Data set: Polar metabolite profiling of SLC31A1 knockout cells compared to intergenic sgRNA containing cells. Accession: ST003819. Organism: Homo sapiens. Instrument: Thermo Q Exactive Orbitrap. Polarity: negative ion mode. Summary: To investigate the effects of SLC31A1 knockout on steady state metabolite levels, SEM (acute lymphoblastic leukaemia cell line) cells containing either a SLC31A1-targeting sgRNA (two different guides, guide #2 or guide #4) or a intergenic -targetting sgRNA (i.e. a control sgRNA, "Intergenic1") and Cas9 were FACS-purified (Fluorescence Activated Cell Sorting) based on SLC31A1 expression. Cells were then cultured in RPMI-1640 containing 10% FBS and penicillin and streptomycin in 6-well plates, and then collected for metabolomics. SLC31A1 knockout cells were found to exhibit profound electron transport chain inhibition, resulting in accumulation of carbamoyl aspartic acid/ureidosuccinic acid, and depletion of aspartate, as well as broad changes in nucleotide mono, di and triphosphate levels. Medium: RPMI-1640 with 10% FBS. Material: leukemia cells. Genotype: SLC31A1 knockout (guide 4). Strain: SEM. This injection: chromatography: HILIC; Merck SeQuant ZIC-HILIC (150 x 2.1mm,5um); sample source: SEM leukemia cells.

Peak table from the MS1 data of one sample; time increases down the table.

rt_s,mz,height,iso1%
563,436.078,6.0e5,-
563,325.058,4.2e5,-
563,523.111,3.4e5,-
563,361.059,3.1e5,-
563,475.002,2.8e5,-
563,130.999,2.7e5,-
563,111.045,2.4e5,-
563,509.095,1.7e5,-
563,164.035,1.7e5,-
564,458.040,9.9e5,32
564,157.014,9.6e5,-
564,277.037,9.0e5,-
564,421.080,5.2e5,-
564,397.025,4.7e5,-
564,409.080,4.6e5,-
564,96.977,4.5e5,-
564,305.033,3.6e5,-
564,301.020,2.5e5,-
564,319.031,2.5e5,-
564,178.036,2.4e5,-
564,252.015,2.4e5,-
564,349.057,1.8e5,-
566,76.970,1.4e6,-
566,95.980,7.7e5,-
566,123.009,7.4e5,-
566,271.004,5.1e5,-
566,379.069,4.5e5,-
566,172.958,4.4e5,-
566,154.947,2.5e5,-
566,208.025,2.0e5,-
567,203.020,2.4e6,9
567,169.008,3.1e5,-
567,345.083,1.8e5,-
568,131.046,2.0e6,-
568,266.088,7.2e5,-
568,136.040,3.8e5,-
568,407.064,3.3e5,-
568,349.060,1.9e5,-
568,377.053,1.7e5,-
569,166.051,4.8e5,-
569,158.046,1.8e5,-
570,114.020,3.5e5,-
570,433.063,2.5e5,-
571,152.035,1.5e6,-
571,497.095,5.0e5,-
571,354.047,3.8e5,-
571,403.052,2.2e5,-
571,427.036,2.1e5,-
572,261.073,2.0e6,10
572,161.046,1.3e6,-
572,205.035,9.9e5,-
572,186.005,4.4e5,-
572,288.072,3.9e5,-
572,286.919,3.6e5,-
572,355.031,2.2e5,-
574,133.014,1.5e6,-
574,182.046,7.6e5,-
574,139.004,7.0e5,-
574,134.988,1.8e5,-
575,257.030,7.0e5,-
575,197.977,5.2e5,-
575,387.057,4.8e5,-
575,235.037,4.4e5,-
575,254.030,2.5e5,-
575,151.040,2.0e5,-
575,97.029,2.0e5,-
575,268.046,1.9e5,-
576,209.009,2.9e5,-
576,320.062,2.0e5,-
576,382.096,1.8e5,-
576,86.025,1.7e5,-
577,243.051,3.9e5,-
577,348.057,3.8e5,-
577,231.062,3.5e5,-
577,197.999,2.3e5,-
578,458.902,7.1e5,22
578,180.030,4.3e5,-
578,132.030,3.2e5,-
578,154.051,2.8e5,-
578,296.099,2.5e5,-
578,260.077,1.9e5,-
578,362.073,1.9e5,-
579,381.093,1.2e6,-
579,342.064,4.4e5,-
579,138.986,3.5e5,-
579,379.114,3.0e5,-
579,245.050,2.5e5,-
581,249.061,5.5e5,-
581,372.075,4.5e5,-
581,420.096,3.0e5,-
581,210.041,2.9e5,-
581,325.020,2.1e5,-
581,153.992,2.1e5,-
582,291.036,1.3e6,-
582,111.009,6.6e5,-
582,197.978,5.7e5,-
582,224.020,2.4e5,-
582,425.094,1.9e5,-
582,563.986,1.8e5,-
583,299.041,8.1e5,-
583,393.104,5.0e5,-
583,269.030,4.7e5,-
583,371.062,2.8e5,-
583,296.041,1.9e5,-
583,490.029,1.7e5,-
584,229.976,1.4e6,-
584,153.019,1.1e6,-
584,273.061,8.5e5,-
584,137.024,5.4e5,-
584,288.084,5.3e5,-
584,348.075,5.2e5,-
584,190.072,3.7e5,-
584,421.099,3.3e5,-
584,322.078,3.2e5,-
584,409.080,2.9e5,-
584,341.052,2.5e5,-
584,451.090,2.4e5,-
584,183.013,2.2e5,-
584,406.099,1.9e5,-
585,351.093,2.2e6,16
585,449.074,2.0e6,15
585,317.052,1.4e6,15
585,321.047,9.9e5,-
585,321.063,5.6e5,-
585,301.057,4.9e5,-
585,448.078,4.9e5,-
585,356.062,4.9e5,-
585,254.067,3.8e5,-
585,298.057,3.8e5,-
585,373.042,3.4e5,-
585,178.015,2.7e5,-
585,197.912,2.6e5,-
585,222.004,2.5e5,-
585,311.041,2.2e5,-
585,139.994,2.2e5,-
585,369.047,1.8e5,-
585,378.075,1.7e5,-
586,326.052,1.4e6,17
586,211.025,7.3e5,-
586,291.072,5.4e5,-
586,80.965,3.7e5,-
586,258.062,3.1e5,-
586,444.078,3.1e5,-
586,479.085,2.9e5,-
586,135.025,2.5e5,-
586,285.062,2.3e5,-
586,196.062,2.2e5,-
586,260.041,2.0e5,-
586,208.025,1.9e5,-
587,173.009,1.4e6,-
587,282.062,3.9e5,-
587,108.042,3.1e5,-
587,377.053,2.6e5,-
587,374.073,2.3e5,-
587,223.025,2.3e5,-
587,213.004,2.1e5,-
587,373.078,2.1e5,-
587,215.056,2.1e5,-
587,386.073,2.0e5,-
587,408.115,1.8e5,-
587,240.999,1.8e5,-
587,310.057,1.8e5,-
587,186.041,1.7e5,-
589,214.049,1.6e6,-
589,377.073,1.1e6,-
589,271.046,1.0e6,-
589,175.025,9.5e5,-
589,384.057,8.8e5,25
589,240.051,7.7e5,-
589,219.015,7.1e5,-
589,295.067,4.4e5,-
589,405.068,4.0e5,-
589,256.046,4.0e5,-
589,339.058,3.9e5,-
589,146.039,3.5e5,-
589,381.068,3.4e5,-
589,364.088,3.3e5,-
589,151.004,2.3e5,-
589,236.020,2.0e5,-
589,88.004,1.9e5,-
590,304.068,2.2e6,14
590,381.104,1.2e6,22
590,367.088,6.4e5,-
590,391.088,5.9e5,-
590,314.052,5.4e5,-
590,183.030,5.4e5,-
590,497.095,4.6e5,-
590,347.044,3.6e5,-
590,167.035,3.4e5,-
590,435.078,3.0e5,-
590,313.056,2.7e5,-
590,140.035,2.6e5,-
590,198.059,2.1e5,-
590,212.056,2.1e5,-
590,290.060,2.0e5,-
590,388.089,2.0e5,-
590,109.029,2.0e5,-
591,244.059,2.4e6,-
591,234.062,1.3e6,-
591,192.051,1.0e6,-
